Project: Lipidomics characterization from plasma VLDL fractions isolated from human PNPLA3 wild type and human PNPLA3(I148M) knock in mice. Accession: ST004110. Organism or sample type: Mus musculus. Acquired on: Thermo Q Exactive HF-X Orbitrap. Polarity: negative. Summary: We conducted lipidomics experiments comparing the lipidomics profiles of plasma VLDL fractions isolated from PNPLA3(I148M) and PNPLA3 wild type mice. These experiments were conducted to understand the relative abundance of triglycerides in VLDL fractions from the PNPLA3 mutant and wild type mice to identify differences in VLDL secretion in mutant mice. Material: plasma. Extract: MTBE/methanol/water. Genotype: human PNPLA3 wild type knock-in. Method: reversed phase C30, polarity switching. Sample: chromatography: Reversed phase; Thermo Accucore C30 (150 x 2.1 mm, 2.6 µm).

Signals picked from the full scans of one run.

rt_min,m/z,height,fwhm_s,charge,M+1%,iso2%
12.42,808.5361,2.9e5,7,1,52,-
12.42,428.1017,2.6e5,10,-,-,-
12.42,357.0775,2.3e5,11,-,-,-
12.42,314.1087,2.1e5,10,-,-,-
12.42,403.0931,1.7e5,9,-,-,-
12.42,305.9961,1.6e5,6,-,-,-
12.42,346.9977,1.6e5,8,-,-,-
12.42,441.1360,1.5e5,9,-,-,-
12.42,328.9041,1.5e5,9,-,-,-
12.42,384.9488,1.3e5,7,-,-,-
12.42,328.0767,1.3e5,10,-,-,-
12.42,469.1303,1.3e5,10,-,-,-
12.42,379.1509,1.1e5,3,-,-,-
12.42,345.1034,1.1e5,8,-,-,-
12.42,212.9107,1.0e5,7,-,-,-
12.42,294.0976,1.0e5,4,-,-,-
12.42,331.9731,9.2e4,9,-,-,-
12.42,335.8915,8.3e4,7,-,-,-
12.42,366.1031,7.9e4,7,-,-,-
12.42,397.0959,7.6e4,11,-,-,-
12.42,236.9297,7.2e4,18,-,-,-
12.43,739.5422,3.5e5,8,-,-,-
12.43,272.0506,2.8e5,15,-,-,-
12.43,316.9482,2.3e5,8,-,-,-
12.43,566.8928,1.8e5,29,-,-,-
12.43,430.0698,1.6e5,10,-,-,-
12.43,357.1373,1.5e5,8,-,-,-
12.43,365.1348,1.3e5,12,-,-,-
12.43,876.5275,1.2e5,5,-,-,-
12.43,353.1085,1.1e5,9,-,-,-
12.43,427.1065,9.5e4,11,-,-,-
12.43,576.8162,9.4e4,33,-,-,-
12.43,812.5886,9.2e4,5,-,-,-
12.43,414.1388,8.5e4,8,-,-,-
12.44,494.8530,2.6e5,27,-,-,-
12.44,456.8978,2.6e5,42,-,-,-
12.44,238.0081,2.3e5,9,-,-,-
12.44,584.8411,2.2e5,25,-,-,-
12.44,470.9134,2.1e5,18,-,-,-
12.44,532.9318,1.7e5,50,-,-,-
12.44,329.0718,1.3e5,12,-,-,-
12.44,262.9895,1.1e5,14,-,-,-
12.44,622.7965,1.0e5,19,-,-,-
12.44,488.9489,9.7e4,22,-,-,-
12.44,378.9186,9.6e4,12,-,-,-
12.44,373.0508,9.4e4,11,-,-,-
12.44,300.1009,8.6e4,8,-,-,-
12.44,501.9100,8.2e4,14,-,-,-
12.46,492.8562,2.7e5,41,-,-,-
12.46,588.8353,2.5e5,40,1,30,63
12.46,383.1188,1.8e5,13,-,-,-
12.46,504.8759,1.7e5,34,-,-,-
12.46,458.9560,1.6e5,9,-,-,-
12.46,528.8140,1.2e5,33,-,-,-
12.46,248.8276,1.0e5,34,-,-,-
12.47,574.8195,1.6e5,33,-,-,-
12.47,540.8344,1.4e5,51,-,-,-
12.47,542.8309,1.4e5,52,-,-,-
12.47,844.9490,1.2e5,41,-,-,-
12.47,592.8298,8.3e4,3,-,-,-
12.49,514.9218,3.3e5,57,-,-,-
12.49,556.8709,2.8e5,41,-,-,-
12.49,522.9102,2.4e5,25,-,-,-
12.49,248.9493,2.3e5,8,-,-,-
12.49,572.8224,1.7e5,37,-,-,-
12.49,530.9347,1.7e5,36,-,-,-
12.49,570.8253,1.5e5,50,-,-,-
12.49,262.0754,1.4e5,4,-,-,-
12.49,474.9076,1.4e5,54,-,-,-
12.49,454.9009,1.3e5,26,-,-,-
12.49,496.8504,1.1e5,40,-,-,-
12.50,586.8381,2.9e5,33,-,-,-
12.50,534.8674,2.2e5,35,-,-,-
12.50,548.8830,2.0e5,53,-,-,-
12.50,517.9222,1.5e5,48,-,-,-
12.50,485.9585,9.6e4,26,-,-,-
12.50,897.5553,9.5e4,15,-,-,-
12.50,448.9967,7.4e4,8,-,-,-
12.52,248.9402,3.5e5,39,-,-,-
12.52,458.8949,3.2e5,55,-,-,-
12.52,249.0024,2.8e5,27,-,-,-
12.52,830.4974,2.4e5,5,-,-,-
12.52,503.9071,1.5e5,23,-,-,-
12.52,469.9457,1.1e5,39,-,-,-
12.52,467.9490,7.6e4,6,-,-,-
12.53,902.5944,2.0e5,9,1,73,-
12.53,483.9612,9.4e4,4,-,-,-
12.53,247.7951,9.3e4,8,-,-,-
12.55,962.5365,3.5e5,13,-,-,-
12.55,422.9367,1.3e5,32,-,-,-
12.55,1030.5236,1.2e5,13,-,-,-
12.55,539.8648,1.1e5,41,-,-,-
12.55,250.9805,1.1e5,29,-,-,-
12.55,502.8819,8.2e4,13,-,-,-
12.58,816.5328,3.6e5,12,-,-,-
12.58,726.6460,3.4e5,12,-,-,-
12.58,480.9609,2.3e5,45,2,35,-
12.58,436.9782,9.2e4,16,-,-,-
12.58,852.9646,8.0e4,11,-,-,-
12.58,299.1480,7.9e4,6,-,-,-
12.59,909.5740,3.1e5,12,1,65,-
12.59,206.8972,3.1e5,10,-,-,-
12.59,690.9562,1.5e5,25,-,-,-
12.59,843.5528,1.5e5,10,-,-,-
12.59,537.8674,9.9e4,22,-,-,-
12.59,488.8624,9.3e4,15,-,-,-
12.61,826.1243,2.7e5,11,1,55,-
12.61,956.5211,2.2e5,13,1,66,-
12.61,221.1543,1.2e5,56,-,-,-
12.61,977.5612,1.1e5,9,-,-,-
12.61,256.9553,9.9e4,12,-,-,-
12.61,498.9709,8.8e4,17,-,-,-
12.62,486.9522,2.4e5,37,-,-,-
12.62,675.5214,2.3e5,7,-,-,-
12.62,817.5368,1.6e5,9,-,-,-
12.62,826.9779,1.5e5,8,1,84,-
12.62,818.5340,1.5e5,11,-,-,-
12.62,303.1316,1.4e5,9,-,-,-
12.62,910.5246,9.9e4,5,-,-,-
12.62,702.5885,7.7e4,9,-,-,-
12.64,744.5653,3.5e5,8,-,-,-
12.64,827.6395,2.4e5,7,-,-,-
12.64,826.7336,1.2e5,9,-,-,-
12.64,1031.5327,1.0e5,12,-,-,-
12.64,654.8252,1.0e5,14,-,-,-
12.64,434.9807,9.6e4,27,-,-,-
12.64,727.6489,9.1e4,25,-,-,-
12.64,450.9938,7.7e4,5,-,-,-
12.65,582.9097,9.4e4,8,-,-,-
12.65,778.6392,7.7e4,7,-,-,-
12.65,362.8763,7.3e4,10,-,-,-
12.67,346.8723,1.8e5,4,-,-,-
12.67,629.5150,1.1e5,5,-,-,-
12.67,656.8238,9.7e4,9,-,-,-
12.67,676.5248,9.4e4,5,-,-,-
12.67,239.1291,8.4e4,11,-,-,-
12.68,745.5699,1.6e5,6,-,-,-
12.68,963.5403,1.5e5,13,-,-,-
12.68,540.9238,1.2e5,8,-,-,-
12.68,988.5524,1.1e5,8,-,-,-
12.70,213.1441,1.4e5,12,-,-,-
12.70,213.1502,1.1e5,11,-,-,-
12.70,574.8850,1.1e5,21,-,-,-
12.70,356.9011,1.0e5,15,-,-,-
12.70,213.3955,8.0e4,8,-,-,-
12.70,389.1797,7.7e4,13,-,-,-
12.71,226.9785,1.1e5,7,-,-,-
12.71,550.9451,9.9e4,11,-,-,-
12.71,438.9496,7.6e4,8,-,-,-
12.73,383.0797,9.4e4,5,-,-,-
12.73,457.1666,7.3e4,8,-,-,-
12.74,538.9266,1.2e5,10,-,-,-
12.74,536.9289,1.1e5,19,-,-,-
12.74,588.9005,1.1e5,17,-,-,-
12.75,273.1204,8.2e4,11,-,-,-
12.77,467.4474,1.3e5,24,-,-,-
12.79,649.5533,1.2e5,20,-,-,-
12.79,341.1084,7.6e4,11,-,-,-
12.80,224.8275,2.2e5,54,-,-,-
12.80,802.4243,1.8e5,7,-,-,-
12.80,499.4361,1.3e5,45,-,-,-
12.80,510.8657,7.9e4,23,-,-,-
12.81,802.1212,3.1e5,8,3,110,-
12.81,932.5188,3.0e5,13,1,52,-
12.81,208.0724,1.9e5,7,-,-,-
12.81,819.5513,1.7e5,13,1,63,-
12.81,229.1306,1.1e5,9,-,-,-
12.81,993.4914,7.9e4,5,-,-,-
12.83,885.5737,3.4e5,13,1,50,-
12.83,218.0780,2.0e5,11,-,-,-
12.83,216.1179,1.8e5,14,-,-,-
12.83,803.1600,1.7e5,12,-,-,-
12.83,916.5432,1.5e5,15,-,-,-
12.83,257.1255,1.4e5,30,-,-,-
12.83,456.4141,7.5e4,11,-,-,-
12.84,802.9624,3.2e5,12,-,-,-
12.84,803.1430,2.1e5,12,-,-,-
12.84,275.1366,1.0e5,12,-,-,-
12.86,803.9860,1.9e5,10,-,-,-
12.86,209.1542,1.5e5,36,-,-,-
12.86,750.5873,1.4e5,9,-,-,-
12.86,397.3689,1.0e5,19,-,-,-
12.87,794.5345,1.3e5,12,-,-,-
12.87,527.4670,1.2e5,44,-,-,-
12.87,852.9637,1.2e5,24,-,-,-
12.87,301.5254,9.2e4,12,-,-,-
12.87,436.9779,8.6e4,13,-,-,-
12.87,809.4438,8.2e4,6,-,-,-
12.87,375.1642,8.2e4,4,-,-,-
12.87,462.8887,8.0e4,12,-,-,-
12.89,768.5552,1.3e5,6,-,-,-
12.90,749.5817,2.8e5,9,-,-,-
12.90,770.9618,1.8e5,44,-,-,-
12.90,329.1584,1.0e5,45,-,-,-
12.90,483.9612,9.3e4,9,-,-,-
12.90,818.5473,7.4e4,9,-,-,-
12.92,938.5371,3.4e5,22,1,48,-
12.92,207.1442,1.6e5,13,-,-,-
12.92,304.1269,9.1e4,5,-,-,-
12.93,287.0694,1.4e5,14,-,-,-
12.93,207.1500,1.1e5,13,-,-,-
12.93,507.9007,9.9e4,13,-,-,-
12.95,879.5966,2.9e5,11,-,-,-
12.95,207.3953,7.7e4,9,-,-,-
12.96,248.7296,8.7e4,11,-,-,-
12.96,315.0820,8.2e4,6,-,-,-
12.98,835.5327,2.0e5,10,1,55,-
13.01,1006.5251,1.3e5,10,1,43,-
13.01,964.5523,1.1e5,9,-,-,-
13.01,576.8821,7.7e4,19,-,-,-
13.02,212.9107,9.9e4,11,-,-,-
13.02,860.5824,9.7e4,7,-,-,-
13.02,250.9807,8.3e4,12,-,-,-
13.02,543.0280,7.4e4,16,-,-,-
13.04,832.5121,8.7e4,5,-,-,-
13.05,263.9854,1.2e5,18,-,-,-
13.05,344.0910,1.2e5,46,-,-,-
13.05,248.8274,1.0e5,39,-,-,-
13.05,890.5925,7.9e4,9,-,-,-
13.07,455.1517,1.6e5,67,-,-,-
13.07,457.1670,1.1e5,14,-,-,-
13.07,249.1200,9.4e4,21,-,-,-
13.08,570.8906,3.0e5,78,1,22,-
13.08,249.0232,1.3e5,24,-,-,-
13.08,399.1501,7.9e4,49,-,-,-
13.08,590.8982,7.6e4,13,-,-,-
13.10,861.5513,1.5e5,7,1,55,-
13.10,250.1596,1.0e5,11,-,-,-
13.10,296.9820,1.0e5,9,-,-,-
13.11,280.9403,9.4e4,11,-,-,-
13.11,310.9311,8.3e4,12,-,-,-
13.11,413.0903,7.3e4,7,-,-,-
13.11,243.0603,7.3e4,10,-,-,-
13.12,348.8698,3.1e5,9,-,-,-
13.12,248.9973,2.9e5,135,-,-,-
13.12,560.8763,1.8e5,14,-,-,-
13.12,331.1131,9.4e4,16,-,-,-
13.12,358.8992,8.7e4,11,-,-,-
13.12,384.9358,8.6e4,10,-,-,-
13.12,231.0483,7.3e4,9,-,-,-
13.14,249.0092,2.0e5,10,-,-,-
13.14,877.5811,9.1e4,11,-,-,-
13.14,540.9239,8.9e4,17,-,-,-
13.14,357.0641,8.2e4,9,-,-,-
13.15,316.9484,1.1e5,10,-,-,-
13.17,359.1082,2.4e5,75,-,-,-
13.17,536.9293,2.0e5,36,-,-,-
13.17,355.0874,1.8e5,15,-,-,-
13.17,933.5800,1.7e5,7,-,-,-
13.17,761.5837,1.2e5,9,-,-,-
13.17,248.8303,1.0e5,17,-,-,-
13.17,610.8431,8.8e4,17,-,-,-
13.17,621.8679,7.2e4,12,-,-,-
13.18,357.1529,9.4e4,22,-,-,-
13.20,480.9609,1.8e5,12,-,-,-
13.21,737.5839,2.6e5,11,1,43,-
13.21,253.1446,2.3e5,17,-,-,-
13.21,242.1764,1.2e5,25,-,-,-
13.21,521.9165,1.2e5,9,-,-,-
13.21,422.9368,1.1e5,16,-,-,-
13.21,428.9638,9.2e4,3,-,-,-
13.21,496.8500,7.7e4,14,-,-,-
13.21,301.5251,7.3e4,26,-,-,-
13.23,472.9361,3.1e5,13,-,-,-
13.23,709.6479,2.8e5,10,1,61,-
13.23,458.8950,2.5e5,15,-,-,-
13.23,556.8714,2.5e5,14,-,-,-
13.23,456.8980,2.4e5,13,-,-,-
13.23,548.8830,2.2e5,11,-,-,-
13.23,1015.5095,1.8e5,9,1,55,-
13.23,472.9107,1.8e5,11,-,-,-
13.23,794.6338,1.6e5,13,-,-,-
13.23,490.8591,1.5e5,18,-,-,-
13.23,566.8926,1.4e5,12,-,-,-
13.23,519.9194,1.3e5,16,-,-,-
13.23,602.8540,1.1e5,24,-,-,-
13.23,553.8808,1.1e5,20,-,-,-
13.23,526.8169,1.1e5,13,-,-,-
13.23,590.8328,1.0e5,14,-,-,-
13.23,555.8777,9.7e4,18,-,-,-
13.23,424.9338,9.5e4,24,-,-,-
13.23,407.1694,8.8e4,13,-,-,-
13.23,539.8644,8.6e4,16,-,-,-
13.23,249.2141,8.1e4,11,-,-,-
13.23,485.9581,7.9e4,16,-,-,-
13.24,536.8641,3.5e5,15,1,20,-
13.24,1021.5270,2.1e5,9,1,77,-
13.24,221.6451,1.6e5,8,-,-,-
13.24,508.8693,1.5e5,13,-,-,-
13.24,532.9318,1.4e5,11,-,-,-
13.24,574.8190,1.1e5,14,-,-,-
13.24,880.6173,1.1e5,8,-,-,-
13.24,551.8833,1.0e5,10,-,-,-
13.24,735.5830,1.0e5,15,1,73,-
13.24,375.1525,9.7e4,10,-,-,-
13.24,219.0983,7.4e4,22,-,-,-
13.26,221.3944,2.7e5,8,2,23,-
13.26,466.9447,2.6e5,14,-,-,-
13.26,688.9582,2.0e5,19,-,-,-
13.26,299.9193,1.6e5,9,-,-,-
13.26,777.6355,1.6e5,17,1,54,-
13.26,224.8244,1.3e5,4,-,-,-
13.26,564.8959,1.2e5,16,-,-,-
13.26,238.0079,1.1e5,9,-,-,-
13.26,844.9487,1.1e5,40,-,-,-
13.26,787.5774,1.1e5,11,-,-,-
13.26,474.9331,1.1e5,15,-,-,-
13.26,927.5650,9.6e4,7,-,-,-
13.26,462.8893,8.2e4,10,-,-,-
13.26,483.9613,7.9e4,13,-,-,-
13.27,793.6309,3.4e5,17,-,-,-
13.27,588.8357,2.5e5,10,-,-,-
13.27,221.6384,2.3e5,8,-,-,-
13.27,886.0378,1.5e5,8,-,-,-
13.27,701.5858,1.5e5,18,-,-,-
13.27,471.9429,1.0e5,11,-,-,-
13.27,232.9318,9.8e4,11,-,-,-
13.27,542.8310,9.5e4,7,-,-,-
13.27,769.5707,8.6e4,15,-,-,-
13.29,209.1543,1.5e5,11,-,-,-
13.29,203.0205,1.0e5,33,-,-,-
13.29,248.7297,9.1e4,32,-,-,-
13.29,832.5900,8.2e4,10,-,-,-
13.30,726.6460,2.4e5,11,-,-,-
13.30,570.8252,1.3e5,15,-,-,-
13.30,469.9457,1.2e5,7,-,-,-
13.30,207.1444,1.1e5,12,-,-,-
13.30,221.1542,1.0e5,7,-,-,-
13.30,372.1269,9.5e4,44,-,-,-
13.30,207.1500,8.4e4,10,-,-,-
13.32,474.9076,1.1e5,19,-,-,-
13.32,434.9811,8.9e4,15,-,-,-
13.32,207.4004,8.1e4,9,-,-,-
13.32,485.1620,7.4e4,54,-,-,-
13.32,230.0414,7.4e4,47,-,-,-
13.33,568.8925,2.0e5,20,-,-,-
13.33,224.8286,1.5e5,24,-,-,-
13.33,584.8410,1.4e5,12,-,-,-
13.33,507.9009,1.2e5,20,-,-,-
13.34,248.9448,3.2e5,18,-,-,-
13.34,911.5693,2.0e5,6,1,54,-
13.34,267.0681,1.5e5,53,-,-,-
13.34,964.5526,1.0e5,15,-,-,-
13.34,764.5245,9.5e4,6,-,-,-
13.34,852.9643,8.1e4,11,-,-,-
13.36,608.8464,1.9e5,45,-,-,-
13.36,772.9592,1.4e5,63,-,-,-
13.36,899.5679,1.1e5,7,-,-,-
13.36,236.1056,9.0e4,23,-,-,-
13.36,778.6390,7.2e4,10,-,-,-
13.37,814.5022,1.7e5,6,-,-,-
13.37,554.9396,9.7e4,14,-,-,-
13.37,311.1693,8.9e4,24,-,-,-
13.37,280.0900,8.6e4,5,-,-,-
13.37,400.1088,8.1e4,40,-,-,-
13.39,588.9005,2.7e5,41,-,-,-
13.39,624.8594,1.2e5,48,-,-,-
13.39,540.9238,1.0e5,23,-,-,-
13.40,574.8848,2.2e5,44,-,-,-
13.40,640.8105,1.2e5,40,-,-,-
13.40,495.4790,8.0e4,13,-,-,-
13.40,638.8132,7.4e4,39,-,-,-
13.42,606.8493,2.4e5,54,-,-,-
13.42,604.8521,2.2e5,45,-,-,-
13.42,538.9266,1.9e5,19,-,-,-
13.42,552.9427,1.4e5,27,-,-,-
13.42,776.5250,1.3e5,7,-,-,-
13.42,543.0273,1.0e5,10,-,-,-
13.42,237.0756,8.6e4,31,-,-,-
13.42,576.8828,8.5e4,46,-,-,-
13.42,314.1090,8.4e4,9,-,-,-
13.42,315.0821,7.8e4,10,-,-,-
13.43,572.8879,3.2e5,48,-,-,-
13.43,586.9036,2.8e5,66,-,-,-
13.43,622.8618,2.4e5,43,-,-,-
13.43,352.8542,2.1e5,7,-,-,-
13.43,299.9191,1.3e5,10,-,-,-
13.43,929.5398,1.1e5,7,-,-,-
13.43,582.9093,1.1e5,32,-,-,-
13.43,642.8077,9.3e4,39,-,-,-
13.43,922.5792,9.0e4,12,-,-,-
13.43,350.8676,7.6e4,8,-,-,-
13.45,856.6002,2.4e5,12,-,-,-
13.46,243.0604,1.1e5,41,-,-,-
13.48,584.9065,2.8e5,45,-,-,-
13.48,652.8290,1.1e5,54,-,-,-
13.48,610.8432,9.8e4,35,-,-,-
13.49,248.9389,2.8e5,5,-,-,-
13.50,618.8682,2.5e5,51,-,-,-
13.50,851.6300,2.3e5,10,1,64,-
13.52,212.9106,1.8e5,5,-,-,-
13.52,908.5652,1.2e5,8,-,-,-
13.52,303.9140,9.2e4,32,-,-,-
13.53,341.1082,9.4e4,45,-,-,-
13.55,658.8202,7.8e4,39,-,-,-
13.58,248.9494,3.0e5,27,-,-,-
13.58,708.5473,1.8e5,8,-,-,-
13.58,296.9819,1.7e5,30,-,-,-
13.58,740.5254,1.2e5,10,-,-,-
13.58,777.5419,8.3e4,7,-,-,-
